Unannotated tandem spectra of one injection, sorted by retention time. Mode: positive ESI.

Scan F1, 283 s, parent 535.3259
TOP: 533.3138,535.3190 | HIGH: 122.0963,158.0720,177.0603,191.0976,251.1229,254.1637,265.1378,283.0534,284.1386,293.1783,295.1961,335.1829,419.2409,420.2388,461.2471,475.2650,511.0305,518.3198 | MID: 136.1173,169.0943,195.0697,206.1265,256.1482,281.1503,289.0954,393.2294

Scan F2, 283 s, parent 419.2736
TOP: 419.2751 | HIGH: 399.2429,417.2625 | MID: 159.0468,161.0948,164.1515,175.1105,175.1352,201.0883,211.1670,216.1072,221.1477,223.1299,267.1019,282.1223,304.2312,312.1991,315.1564,317.1662,345.1860,362.2409,375.2089,400.2282,401.2592,402.2812,404.2771,417.2226 | LOW: 191.0646

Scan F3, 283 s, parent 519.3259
TOP: 519.3201 | HIGH: 93.0716,111.0083,124.0843,139.1078,161.0645,205.1254,218.1180,235.0834,327.2308,517.2725,517.3049 | MID: 101.0582,104.1024,119.0861,253.1838,279.1986,290.0499,321.9251,335.1859,337.2050,349.1580,376.2265,381.2457,383.2516,400.0943,446.2847,466.2765

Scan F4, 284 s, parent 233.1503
TOP: 233.1533 | HIGH: 82.0294,159.1177,173.1376 | MID: 178.9931

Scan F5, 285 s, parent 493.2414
TOP: 493.2430 | HIGH: 491.2624,491.3138 | MID: 111.0808,145.1047,155.1104,165.1200,172.0852,183.1119,211.1139,215.1512,219.0900,229.1447,263.1448,270.1043,275.1611,277.1718,296.1948,301.1431,330.1946,351.2655,377.2746,403.2849,413.2589,431.2726,445.2327,473.2884,478.3075

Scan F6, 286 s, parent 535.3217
TOP: 535.3225 | HIGH: 183.1047,184.0748,335.1773,533.3204 | MID: 111.0781,143.0843,174.0989,191.1407,207.0996,217.0772,261.0999,265.0982,267.1567,293.1776,309.1683,318.1790,333.2012,336.2188,351.2590,363.1409,375.1989,394.2043,435.2378,455.3498,479.2698,503.2806,520.3276

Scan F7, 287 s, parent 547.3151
TOP: 199.0902,227.1318,415.2382,545.3106 | HIGH: 85.0636,111.0807,115.0750,115.9587,189.1098,193.1339,199.1430,201.1494,231.1204,248.1993,249.1195,289.1371,293.1240,306.1947,315.1592,331.2103,337.1971,359.2089,373.2207,387.2474,388.2068,477.2348,496.2884,511.3091

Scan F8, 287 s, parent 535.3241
TOP: 533.3155,535.3218 | HIGH: 309.1720,333.2043,477.2826,533.2656 | MID: 167.0717,192.0852,228.1658,251.1366,261.1081,267.1660,270.1616,291.1710,299.1337,307.1862,317.2455,323.2310,367.2398,401.2300,417.2197,419.2050,431.2535,435.2420,497.3004,519.3185,519.3453,533.4153

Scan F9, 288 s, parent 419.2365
TOP: 419.2384 | HIGH: 95.0860,261.1451,417.2577 | MID: 179.1068,187.1120,203.0608,217.1538,219.0950,233.1452,251.1236,257.0754,257.1171,290.1481,291.1493,301.2102,303.1577,309.1577,322.1225,331.2138,347.2161,357.1995,361.2390,371.1970,373.2042,402.2303,403.2576,417.2183

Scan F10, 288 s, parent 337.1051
TOP: 337.1075 | HIGH: 124.0884,171.1013,189.1321,335.2140 | MID: 151.1103,157.0947,179.0690,207.0995,209.1132,223.1037,235.0891,235.1675,251.1717,255.1952,275.1651,277.1711,285.1814,303.1964,317.2153,319.2246

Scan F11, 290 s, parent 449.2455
TOP: 175.0745,337.1532,447.2712 | HIGH: 169.1000,177.1284,179.1406,190.0987,194.1246,195.1295,233.1087,234.1139,251.1926,273.1685,279.1472,296.1635,311.1817,312.1126,349.1904,351.1576,371.2398,375.1293,408.0465,413.3059,431.2730,434.2649,434.2968,447.2258,447.3059

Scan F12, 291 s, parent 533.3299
TOP: 129.0940,153.0508,335.1816,335.2113,369.2261,373.2224,531.2799,531.3339,531.3653 | HIGH: 104.1069,125.0928,129.0544,167.1024,186.1107,245.1528,259.1350,273.1488,276.0321,287.1764,355.2023,363.2151,387.2328,433.2552,492.0326,496.3611,515.3299,530.2804,531.2556

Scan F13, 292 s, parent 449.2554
TOP: 447.2337,449.2540 | HIGH: 82.0611,101.0623,113.0262,140.0630,147.1192,167.1042,173.1320,175.0760,175.1122,179.1045,187.1490,219.2156,227.0842,232.1336,238.1722,248.0972,249.1472,267.1313,292.1937,337.1767,338.0681,351.1682,371.1892,413.1404,432.3299,447.2740

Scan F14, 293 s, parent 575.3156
TOP: 228.1263,557.2939,575.3225 | HIGH: 97.0633,99.0797,145.1090,165.0905,181.1173,191.1412,207.0983,207.1425,209.1505,227.1255,245.1356,267.1582,361.2027,387.2103,388.2074,401.2183,419.2336,422.2987,435.2340,521.2759,539.2872,558.3286,559.3094,573.3231,573.3823

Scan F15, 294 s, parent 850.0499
TOP: 807.9977 | HIGH: 675.9791,850.0463 | MID: 187.1189,227.9282,249.0888,311.1721,328.9657,335.1387,340.9190,382.9278,383.9516,411.9435,413.0868,418.1572,425.1219,431.9467,434.9514,451.9407,461.2569,523.3192,543.9512,554.3157,556.3533,696.0027,808.9992,810.0269,847.4594

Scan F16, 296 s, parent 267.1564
TOP: 267.1536 | HIGH: 207.1342 | MID: 213.1029,219.2084,249.1813

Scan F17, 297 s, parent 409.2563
TOP: 409.2538 | HIGH: 193.0841,221.1154 | MID: 99.0424,169.1242,179.0724,183.1404,183.1579,185.1310,187.1144,240.1490,248.0872,283.1390,293.0211,326.1690,339.1924,355.2329,363.2166,373.1928,373.2316,387.0715,393.0013,393.2229,393.2639,407.1626,407.2428 | LOW: 391.2093

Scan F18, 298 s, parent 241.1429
TOP: 155.0755,181.1204 | HIGH: 99.0317,183.1010,239.1267,241.1461 | MID: 171.0943,181.1975

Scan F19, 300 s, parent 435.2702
TOP: 433.2661,435.2679 | HIGH: 99.0394,119.0844,204.1021,210.0534,276.0844,335.2122,345.2492,367.1717,399.2538,403.2343 | MID: 95.0883,135.0834,275.1766,295.2311,326.1766,327.1803,337.8970,353.1288,376.1599,378.1184,389.9809,417.2719,421.2986

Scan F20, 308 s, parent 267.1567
TOP: 267.1555 | HIGH: 98.9822 | MID: 137.0934,139.1139,141.1647,161.1369,163.1088,177.0866,178.1294,185.1446,208.1107,213.1258,249.1531,251.2394

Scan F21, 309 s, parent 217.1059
TOP: 217.1045 | MID: 135.1160,141.9919

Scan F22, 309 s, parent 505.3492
TOP: 317.1691,487.3708,503.2895,503.3377 | HIGH: 95.0894,123.0826,125.0947,137.0958,145.1001,158.1058,177.1204,209.1575,246.1450,280.2589,293.1371,302.1300,303.1856,303.2122,314.2272,318.1764,366.1952,379.1640,384.2448,389.2690,392.2812,420.2875,429.2813,467.2792

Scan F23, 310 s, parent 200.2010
TOP: 200.2015 | MID: 160.1431

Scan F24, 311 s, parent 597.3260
TOP: 595.3472 | HIGH: 227.1392,233.1749,301.2298,308.2017,381.0451,409.2229,437.2008 | MID: 163.1094,199.1101,211.1001,213.1569,221.1551,237.1545,247.1682,262.9886,275.1233,283.1291,287.1516,309.1082,332.1548,399.2402,422.2204,452.2550,469.2347,485.2815,543.3264,578.3405

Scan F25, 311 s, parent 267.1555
TOP: 267.1565 | HIGH: 98.0713,98.9876 | MID: 123.0777,151.1429,208.1433,249.1441

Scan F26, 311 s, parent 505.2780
TOP: 317.1669,503.3178 | HIGH: 83.0476,143.1086,162.0646,176.1475,181.1178,196.1014,210.0858,241.0763,260.1703,263.1216,270.0209,271.0518,279.1406,284.1572,289.1708,295.1505,351.1347,366.2753,384.2450,401.3127,419.0724,459.3173,485.3148,487.3151,503.2133,503.2548

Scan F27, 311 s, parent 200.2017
TOP: 200.1986 | MID: 153.0884

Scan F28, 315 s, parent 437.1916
TOP: 435.2710,437.1976 | HIGH: 109.1059,119.0859,159.0830,203.1862,213.1083,214.1406,241.1719,340.2122,353.2256,379.2523,419.2893 | MID: 149.0933,185.0514,189.0890,225.1656,267.1121,275.2051,279.2289,293.1634,335.1893,347.1803,363.2303,375.2531,388.4341,417.2949,418.3350

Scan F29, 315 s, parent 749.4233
TOP: 437.1940 | HIGH: 438.1980 | MID: 165.0494,179.1104,183.1077,191.0989,193.1140,238.1509,251.1287,282.1586,336.2804,349.1637,381.2609,383.1675,433.2405,434.2826,507.2776,561.3578,609.3165,611.2647,631.4045,648.4001,678.2984,689.3444,699.4183,713.4707,747.3675,747.4366

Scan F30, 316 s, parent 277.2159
TOP: 93.0691,107.0469,112.0824,133.0960,135.1160,143.0817,145.0995,149.1366,188.0468,207.1396,208.1352,234.1413,259.1813 | HIGH: 191.0818,191.1432

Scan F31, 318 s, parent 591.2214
TOP: 247.0608 | HIGH: 130.0699,137.0593,138.0627,151.0709,157.0629,171.0899,172.0832,176.0880,177.0892,189.0902,201.0876,203.1062,219.0661,219.0984,249.1119,275.1877,295.1389,316.1562,325.1695,327.1660,367.2236,391.2066,391.2317,570.3875,589.3214,589.4072,591.2194

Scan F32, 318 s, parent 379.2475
TOP: 379.2431 | MID: 97.0631,99.0412,122.0698,124.0864,127.0639,139.1152,179.1103,183.1077,227.0564,239.1261,255.1372,257.1545,273.1814,291.1298,308.1492,315.1387,353.2073,359.1473,377.2078 | LOW: 192.1510,266.1628,318.9618,361.2764

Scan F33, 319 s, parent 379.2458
TOP: 379.2457 | HIGH: 377.2219 | MID: 99.0795,111.0429,123.0396,141.0566,156.0754,159.1191,165.1234,175.1536,177.0553,193.0862,225.0153,239.1176,249.1842,262.1461,269.0743,275.1731,275.1977,277.2037,291.2885,299.1998,301.1435,325.1632,334.2480,341.2472,361.2263,363.3265

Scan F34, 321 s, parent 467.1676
TOP: 203.1088 | HIGH: 91.0572,175.0937,186.0729,188.0879,201.0946,247.0634,301.0538,465.2574,467.1686 | MID: 171.0813,177.0515,183.0663,207.0662,223.1330,235.1549,237.1786,245.1897,251.2027,285.2068,320.2322,328.2436,341.1753,343.2177,421.3062,429.3420,443.1660,465.3098

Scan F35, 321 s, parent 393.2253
TOP: 393.2264 | HIGH: 123.0438,167.0367,175.1498,183.1302,199.1463,203.1495,205.1148,207.1386,211.1452,225.1097,287.0808,295.1922,301.2173,307.2441,321.2221,321.2656,328.1529,349.1736,353.2040,357.1885,357.2843,359.2700,369.1899,377.3006,387.2101,391.2093,391.2827

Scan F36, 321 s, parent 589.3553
TOP: 137.0596,189.1098,245.1421,401.2569,411.2426,415.2220,587.3988 | HIGH: 117.0691,121.1026,203.1122,229.1012,247.0588,253.1542,262.1219,281.1362,281.1872,301.0738,323.2308,327.1587,341.1970,343.1523,351.1635,359.2332,384.2498,402.2557,417.2334,542.3015,586.3602

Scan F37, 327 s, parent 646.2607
TOP: 149.0590,315.1212,337.1041 | HIGH: 332.1485 | MID: 150.0612,209.1134,243.1605,283.0244,316.1227,331.1864,333.1973,403.2975

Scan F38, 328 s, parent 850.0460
TOP: 808.0029 | HIGH: 808.9973,850.0403 | MID: 125.0578,207.0988,221.1249,226.9174,245.9317,300.9358,317.9399,431.9458,473.2714,543.9560,583.9659,587.3107,655.9796,675.9637,676.0084,790.7037,809.9998,847.4921

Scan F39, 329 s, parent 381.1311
TOP: 107.0820,147.1138,169.1213,196.1384,213.1848,263.1119,272.1652,297.2310,321.2516,330.1930,344.2342,379.1734,379.2425,379.3212 | HIGH: 123.0378,167.0984,213.1329,222.1832,261.2142,263.1704,269.1457,283.2411,311.1887,322.2068,325.1798,329.2008,333.1684,338.1898

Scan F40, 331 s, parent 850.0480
TOP: 807.9989 | HIGH: 809.0070,850.0435 | MID: 165.0205,195.1165,211.0980,254.9676,299.9257,301.1883,319.9265,339.1075,339.9432,341.9189,371.9589,381.9447,404.9591,411.9572,432.9366,451.9396,479.2206,531.2870,543.9651,615.2442,676.0023,693.9765,844.5313,847.4556,848.4844

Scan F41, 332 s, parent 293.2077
TOP: 293.2090 | HIGH: 136.0824,151.0450 | MID: 93.0684,179.1428,189.1067,191.1446,193.1682,277.2175

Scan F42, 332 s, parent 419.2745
TOP: 419.2735 | HIGH: 417.2601 | MID: 99.0843,136.0743,177.1321,193.1317,206.0809,235.0691,243.1324,245.1356,259.1302,279.2151,287.1605,309.1491,340.2437,383.2567,384.2693,399.2458,399.3175,400.2068,401.2555,401.2726,417.2198 | LOW: 293.2271,344.0936,409.1635

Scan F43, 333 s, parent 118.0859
TOP: 118.0852 | MID: 91.0514

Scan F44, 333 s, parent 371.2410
TOP: 371.2409 | HIGH: 107.0455,125.1008,127.1083,200.1470,227.1272,228.1030,230.1022,249.0995,268.2729,329.2005,353.2284,369.3007 | MID: 165.0904,189.1122,212.9874,217.1639,223.0948,265.1823,319.1494,346.8729,369.2743

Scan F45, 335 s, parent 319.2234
TOP: 319.2211 | MID: 95.0884,111.1161,163.1528,183.1018,194.1618,217.1964,222.1478,241.0806,263.2328,280.2226,281.2396,299.2430,301.2076,301.7555,309.2312,317.1683 | LOW: 294.2678,294.9070,299.0453,303.2814

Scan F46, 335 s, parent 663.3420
TOP: 663.3375 | HIGH: 437.2122 | MID: 91.0377,127.0449,144.1138,167.0643,173.0735,209.1157,211.0975,219.0903,231.0934,249.1098,250.1095,284.2132,293.2554,303.1235,311.1487,349.2003,447.2477,475.2257,475.2948,477.2416,490.3220,617.9384,643.3712,661.3433,661.3931,661.4343

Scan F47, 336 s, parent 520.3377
TOP: 184.0750,520.3330 | HIGH: 149.0570,246.2305,264.2334,293.0948,517.3057,518.3219 | MID: 91.0538,107.0840,211.1329,227.1262,229.1204,239.2057,283.1702,284.2222,307.1916,309.1705,341.2132,347.2187,361.2411,362.2101,377.2334,379.1986,439.2758,447.2840,468.3111,501.3359

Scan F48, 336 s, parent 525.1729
TOP: 525.1713 | MID: 95.0896,99.0784,108.0825,137.0235,153.0883,173.0943,179.1111,179.1511,221.1558,229.1081,247.1663,249.0321,249.1095,282.1017,294.1916,306.1677,307.2461,326.2582,347.2561,476.2889,487.2624,489.3579,490.3311,491.3770,505.3607,522.3697,523.3267

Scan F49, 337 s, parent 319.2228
TOP: 95.0842,163.1490,255.1056 | HIGH: 107.0655,107.0809,161.0919,179.1776,189.0396,239.1988,273.1449,301.2199,302.2056,317.2362 | MID: 300.2372

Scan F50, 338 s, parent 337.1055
TOP: 337.1076 | HIGH: 335.2205 | MID: 139.0588,180.1239,190.0979,193.1602,205.1221,269.1154,279.1773,296.2102,321.2350,335.1570 | LOW: 321.2670

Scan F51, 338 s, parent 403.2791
TOP: 403.2807 | HIGH: 401.2725 | MID: 106.0553,108.0882,123.0420,135.0824,136.1226,193.0768,229.1547,235.1320,251.1586,337.2271,342.1634,356.2220,363.2471,368.2528,385.2795,388.3090 | LOW: 231.1145,262.1535,309.1276,317.8354,319.3278,357.1374,384.2419,385.2370,394.2459,399.3246

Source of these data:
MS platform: maXis
Sample: run type: blank
Dataset: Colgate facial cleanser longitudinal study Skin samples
